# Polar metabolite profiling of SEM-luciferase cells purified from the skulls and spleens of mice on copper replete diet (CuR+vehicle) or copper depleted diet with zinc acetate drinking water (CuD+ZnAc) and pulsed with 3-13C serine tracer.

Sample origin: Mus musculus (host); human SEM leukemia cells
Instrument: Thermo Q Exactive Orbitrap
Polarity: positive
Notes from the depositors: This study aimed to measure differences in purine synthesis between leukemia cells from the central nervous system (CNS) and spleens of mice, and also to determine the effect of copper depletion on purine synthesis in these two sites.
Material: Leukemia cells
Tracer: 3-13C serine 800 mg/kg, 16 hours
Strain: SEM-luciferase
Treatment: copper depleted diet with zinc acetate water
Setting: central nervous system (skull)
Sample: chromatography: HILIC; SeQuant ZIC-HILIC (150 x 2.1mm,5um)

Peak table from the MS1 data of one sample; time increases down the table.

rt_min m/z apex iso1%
6.27 127.050 1.6e5 -
6.27 144.157 1.6e5 -
6.27 186.112 1.6e5 -
6.27 142.086 1.5e5 -
6.29 279.061 1.0e6 -
6.29 307.028 9.3e5 -
6.29 130.067 9.3e5 -
6.29 118.065 8.2e5 -
6.29 221.110 8.0e5 -
6.29 127.075 7.8e5 -
6.29 183.028 5.6e5 -
6.29 322.119 3.9e5 -
6.29 173.044 3.3e5 -
6.29 183.077 3.2e5 -
6.29 155.033 2.8e5 -
6.29 260.069 2.7e5 -
6.29 213.085 2.0e5 -
6.29 517.045 1.9e5 -
6.29 128.143 1.8e5 -
6.29 129.065 1.5e5 -
6.29 744.520 1.4e5 -
6.31 156.074 6.5e5 -
6.31 326.071 3.8e5 -
6.31 300.190 3.2e5 -
6.31 723.480 2.8e5 -
6.31 201.050 1.7e5 -
6.33 137.082 3.9e5 -
6.33 154.097 2.8e5 -
6.33 703.541 2.4e5 -
6.33 166.097 2.0e5 -
6.33 226.042 1.7e5 -
6.33 190.034 1.5e5 -
6.35 301.020 1.0e6 -
6.35 319.050 7.6e5 -
6.35 263.080 6.1e5 -
6.35 702.979 4.8e5 -
6.35 547.093 4.1e5 -
6.35 141.018 3.9e5 -
6.35 367.031 3.8e5 -
6.35 236.993 3.7e5 -
6.35 120.052 3.0e5 -
6.35 269.032 2.6e5 -
6.35 117.102 2.3e5 -
6.35 411.355 2.2e5 -
6.35 267.040 2.1e5 -
6.35 228.055 1.9e5 -
6.35 168.157 1.8e5 -
6.35 782.536 1.8e5 -
6.35 94.045 1.7e5 -
6.35 167.033 1.5e5 -
6.35 152.034 1.2e5 -
6.37 262.084 9.5e5 -
6.37 112.086 8.9e5 -
6.37 184.180 8.5e5 -
6.37 382.115 8.3e5 -
6.37 289.063 6.4e5 -
6.37 182.164 5.0e5 -
6.37 247.087 5.0e5 -
6.37 142.095 4.7e5 -
6.37 122.071 3.6e5 -
6.37 165.086 2.9e5 -
6.37 197.137 2.1e5 -
6.37 256.086 2.0e5 -
6.37 146.044 1.5e5 -
6.37 87.044 1.4e5 -
6.37 179.033 1.3e5 -
6.39 189.086 9.8e5 -
6.39 440.918 9.0e5 -
6.39 301.041 7.7e5 -
6.39 173.055 6.0e5 -
6.39 286.239 5.6e5 -
6.39 243.044 3.2e5 -
6.39 752.527 2.9e5 -
6.39 287.053 2.8e5 -
6.39 138.091 2.3e5 -
6.39 210.195 2.2e5 -
6.39 347.043 2.2e5 -
6.39 790.590 2.0e5 -
6.39 225.069 2.0e5 -
6.39 247.082 1.9e5 -
6.39 119.085 1.9e5 -
6.39 150.127 1.9e5 -
6.39 387.070 1.5e5 -
6.39 432.255 1.5e5 -
6.41 410.352 7.4e5 -
6.41 428.359 6.2e5 -
6.41 251.179 2.4e5 -
6.41 329.034 2.2e5 -
6.41 262.121 2.1e5 -
6.43 146.080 4.4e5 -
6.43 161.091 3.5e5 -
6.43 162.121 2.4e5 -
6.43 498.053 2.3e5 -
6.43 506.224 2.1e5 -
6.43 164.070 1.6e5 -
6.43 300.057 1.5e5 -
6.43 136.112 1.5e5 -
6.45 162.119 6.4e5 -
6.45 164.116 5.4e5 -
6.45 171.075 4.6e5 -
6.45 750.375 1.7e5 -
6.45 150.075 1.5e5 -
6.46 135.101 1.8e5 -
6.46 156.080 1.7e5 -
6.46 85.028 1.4e5 -
6.48 289.046 6.2e5 -
6.48 294.072 5.9e5 -
6.48 198.075 5.3e5 -
6.48 371.094 3.3e5 -
6.48 342.087 2.5e5 -
6.48 208.168 2.2e5 -
6.48 207.016 2.1e5 -
6.48 114.110 1.8e5 -
6.48 77.091 1.6e5 -
6.48 86.060 1.5e5 -
6.50 234.093 5.1e5 -
6.50 98.071 5.1e5 -
6.50 85.076 4.3e5 -
6.50 128.070 3.2e5 -
6.50 316.050 2.8e5 -
6.50 435.194 2.7e5 -
6.50 144.065 2.5e5 -
6.50 119.081 2.4e5 -
6.50 247.160 2.3e5 -
6.50 158.080 1.7e5 -
6.50 102.091 1.6e5 -
6.50 158.117 1.5e5 -
6.50 157.096 1.5e5 -
6.50 380.099 1.5e5 -
6.50 814.599 1.4e5 -
6.50 335.044 1.4e5 -
6.50 368.080 1.2e5 -
6.52 89.115 4.7e5 -
6.52 163.109 4.7e5 -
6.52 136.086 3.2e5 -
6.52 444.283 2.4e5 -
6.52 115.086 2.2e5 -
6.52 441.921 1.8e5 -
6.52 115.050 1.6e5 -
6.54 73.076 9.8e5 -
6.54 412.367 8.9e5 -
6.54 97.076 4.8e5 -
6.54 345.065 3.2e5 -
6.54 255.003 2.3e5 -
6.54 489.332 2.2e5 -
6.54 308.058 2.1e5 -
6.54 380.318 1.9e5 -
6.54 156.987 1.8e5 -
6.54 192.086 1.5e5 -
6.54 370.313 1.5e5 -
6.54 350.289 1.4e5 -
6.54 96.080 1.3e5 -
6.56 445.357 6.6e5 -
6.56 75.055 4.4e5 -
6.56 173.091 3.8e5 -
6.56 174.997 3.3e5 -
6.56 251.982 2.5e5 -
6.56 407.088 2.4e5 -
6.56 709.483 2.2e5 -
6.56 128.953 1.7e5 -
6.56 120.044 1.3e5 -
6.56 244.148 1.2e5 -
6.58 385.055 3.2e5 -
6.58 162.122 2.3e5 -
6.58 736.509 1.4e5 -
6.60 275.066 6.0e5 -
6.60 152.047 2.8e5 -
6.60 296.061 1.8e5 -
6.60 128.143 1.7e5 -
6.60 144.157 1.7e5 -
6.60 216.083 1.3e5 -
6.60 133.031 1.1e5 -
6.62 164.066 7.8e5 -
6.62 172.132 6.3e5 -
6.62 249.102 6.0e5 -
6.62 123.040 5.7e5 -
6.62 312.103 4.2e5 -
6.62 213.121 3.3e5 -
6.62 209.152 2.9e5 -
6.62 159.112 2.8e5 -
6.62 116.106 2.5e5 -
6.62 597.937 2.4e5 -
6.62 144.101 2.3e5 -
6.62 134.081 2.1e5 -
6.62 432.362 1.7e5 -
6.62 117.067 1.7e5 -
6.62 456.891 1.6e5 -
6.62 156.101 1.6e5 -
6.62 366.281 1.6e5 -
6.62 142.122 1.3e5 -
6.62 138.076 1.3e5 -
6.62 216.193 1.1e5 -
6.62 144.987 1.1e5 -
6.64 277.031 1.8e5 -
6.64 294.106 1.5e5 -
6.64 256.221 1.4e5 -
6.64 449.312 1.4e5 -
6.66 247.123 2.9e5 -
6.66 324.276 1.5e5 -
6.68 237.013 1.4e5 -
6.68 116.037 1.1e5 -
6.69 277.080 2.5e5 -
6.71 365.155 3.5e5 -
6.71 117.067 1.5e5 -
6.71 166.064 1.3e5 -
6.71 403.064 1.2e5 -
6.73 537.971 1.5e5 -
6.73 137.065 1.3e5 -
6.73 445.952 1.3e5 -
6.73 356.151 1.2e5 -
6.75 101.071 9.5e5 -
6.75 149.026 7.5e5 -
6.75 97.076 6.4e5 -
6.75 188.034 5.2e5 -
6.75 214.069 4.2e5 -
6.75 154.097 4.0e5 -
6.75 410.051 3.1e5 -
6.75 185.055 2.5e5 -
6.75 112.075 2.3e5 -
6.75 255.037 2.2e5 -
6.75 116.067 2.1e5 -
6.75 179.092 2.1e5 -
6.75 207.122 2.1e5 -
6.75 157.133 1.9e5 -
6.75 245.188 1.9e5 -
6.75 112.095 1.6e5 -
6.75 138.066 1.5e5 -
6.75 216.084 1.3e5 -
6.75 457.295 1.2e5 -
6.77 203.065 6.9e5 -
6.77 458.281 3.5e5 -
6.77 438.195 3.3e5 -
6.77 227.208 3.2e5 -
6.77 413.371 2.4e5 -
6.77 101.107 2.0e5 -
6.77 187.071 1.6e5 -
6.77 218.984 1.4e5 -
6.77 512.382 1.3e5 -
6.77 188.127 1.3e5 -
6.79 172.066 4.4e5 -
6.79 147.022 1.9e5 -
6.79 151.029 1.4e5 -
6.79 324.203 1.3e5 -
6.81 142.086 1.4e5 -
6.81 650.435 1.2e5 -
6.83 252.102 7.1e5 -
6.83 368.297 1.6e5 -
6.85 810.102 7.2e5 35
6.85 204.085 4.6e5 -
6.85 145.099 3.1e5 -
6.85 192.040 1.9e5 -
6.85 117.067 1.8e5 -
6.85 844.407 1.8e5 -
6.85 357.198 1.2e5 -
6.85 196.060 1.2e5 -
6.87 483.024 4.9e5 -
6.87 362.104 4.5e5 -
6.87 224.110 2.3e5 -
6.87 687.948 2.2e5 -
6.87 224.974 2.2e5 -
6.87 254.102 1.9e5 -
6.87 366.957 1.9e5 -
6.87 167.044 1.3e5 -
6.87 296.086 1.1e5 -
6.89 209.001 8.9e5 -
6.89 230.171 1.3e5 -
6.91 98.984 7.5e5 -
6.91 140.010 4.6e5 -
6.91 362.952 2.1e5 -
6.91 538.026 2.0e5 -
6.91 429.363 1.8e5 -
6.91 686.959 1.6e5 -
6.91 155.044 1.6e5 -
6.91 277.138 1.6e5 -
6.91 515.057 1.5e5 -
6.91 244.148 1.5e5 -
6.91 342.087 1.3e5 -
6.91 95.060 1.2e5 -
6.93 438.075 9.6e5 12
6.93 291.012 6.5e5 -
6.93 285.004 5.8e5 -
6.93 300.983 5.1e5 -
6.93 305.099 4.1e5 -
6.93 366.097 3.2e5 -
6.93 290.259 2.1e5 -
6.93 71.939 1.9e5 -
6.93 155.081 1.7e5 -
6.93 229.953 1.5e5 -
6.93 366.121 1.4e5 -
6.93 71.938 1.4e5 -
6.93 106.086 1.4e5 -
6.93 569.029 1.2e5 -
6.94 304.990 4.2e5 -
6.94 291.002 3.7e5 -
6.94 302.232 3.6e5 -
6.94 155.010 1.8e5 -
6.94 213.014 1.6e5 -
6.94 186.148 1.6e5 -
6.94 178.158 1.2e5 -
6.94 356.151 1.2e5 -
6.94 180.086 1.1e5 -
6.96 192.040 2.7e5 -
6.96 211.017 2.2e5 -
6.96 321.995 1.3e5 -
6.98 85.076 4.6e5 -
6.98 237.191 2.2e5 -
6.98 119.081 1.9e5 -
6.98 353.308 1.8e5 -
6.98 144.157 1.7e5 -
7.00 431.359 4.8e5 -
7.00 273.246 2.8e5 -
7.00 231.045 2.4e5 -
7.00 259.085 1.9e5 -
7.00 472.310 1.7e5 -
7.00 117.067 1.3e5 -
7.00 350.289 1.2e5 -
7.00 203.061 1.1e5 -
7.02 406.110 5.3e5 -
7.02 271.035 3.7e5 -
7.02 296.995 2.8e5 -
7.02 708.482 2.6e5 -
7.02 190.034 1.4e5 -
7.02 152.034 1.2e5 -
7.02 86.096 1.1e5 -
7.04 384.130 2.6e5 -
7.04 289.239 1.3e5 -
7.04 361.191 1.2e5 -
7.04 324.203 1.2e5 -
7.04 505.005 1.2e5 -
7.04 123.080 1.1e5 -
7.06 192.059 2.3e5 -
7.06 512.383 1.3e5 -
7.06 159.076 1.2e5 -
7.08 343.243 1.4e5 -
7.08 461.181 1.2e5 -
7.08 203.137 1.2e5 -
7.10 188.127 1.1e5 -
7.12 181.008 8.2e5 -
7.12 318.074 2.0e5 -
7.12 168.157 1.5e5 -
7.12 450.067 1.4e5 -
7.12 163.132 1.2e5 -
7.12 260.178 1.1e5 -
7.14 313.980 7.2e5 -
7.14 332.025 5.3e5 -
7.14 156.149 3.1e5 -
7.14 334.965 2.0e5 -
7.14 334.019 1.9e5 -
7.14 298.991 1.8e5 -
7.14 156.138 1.5e5 -
7.14 144.138 1.5e5 -
7.14 650.434 1.5e5 -
7.14 198.075 1.3e5 -
7.14 282.123 1.3e5 -
7.14 473.235 1.2e5 -
7.14 130.086 1.1e5 -
7.14 299.150 1.1e5 -
7.16 666.098 4.4e5 32
7.16 327.973 3.1e5 -
7.16 207.016 1.6e5 -
7.16 292.997 1.1e5 -
7.18 300.065 6.6e5 -
7.19 152.070 2.3e5 -
7.19 145.099 1.8e5 -
7.19 219.054 1.3e5 -
7.19 214.226 1.2e5 -
7.21 259.043 7.0e5 -
7.21 332.061 5.0e5 -
7.21 182.032 1.6e5 -
7.21 198.112 1.2e5 -
7.23 247.134 3.3e5 -
7.23 332.968 2.5e5 -
7.23 326.975 1.5e5 -
7.25 185.091 1.0e6 -
7.25 262.121 9.4e5 -
7.25 97.076 9.2e5 -
7.25 354.067 8.9e5 -
7.25 203.102 8.5e5 -
7.25 321.079 7.2e5 -
7.25 382.059 7.2e5 -
7.25 191.065 6.4e5 -
7.25 326.075 6.1e5 -
7.25 140.081 6.0e5 -
7.25 292.105 5.4e5 -
7.25 275.079 5.4e5 -
7.25 98.071 5.3e5 -
7.25 166.070 5.2e5 -
7.25 137.082 4.9e5 -
7.25 262.084 4.6e5 -
7.25 154.097 4.5e5 -
7.25 151.097 3.5e5 -
7.25 113.070 3.4e5 -
7.25 190.107 3.3e5 -
7.25 166.097 3.0e5 -
7.25 165.113 3.0e5 -
7.25 152.081 2.8e5 -
7.25 115.086 2.7e5 -
7.25 127.086 2.7e5 -
7.25 173.091 2.6e5 -
7.25 216.084 2.5e5 -
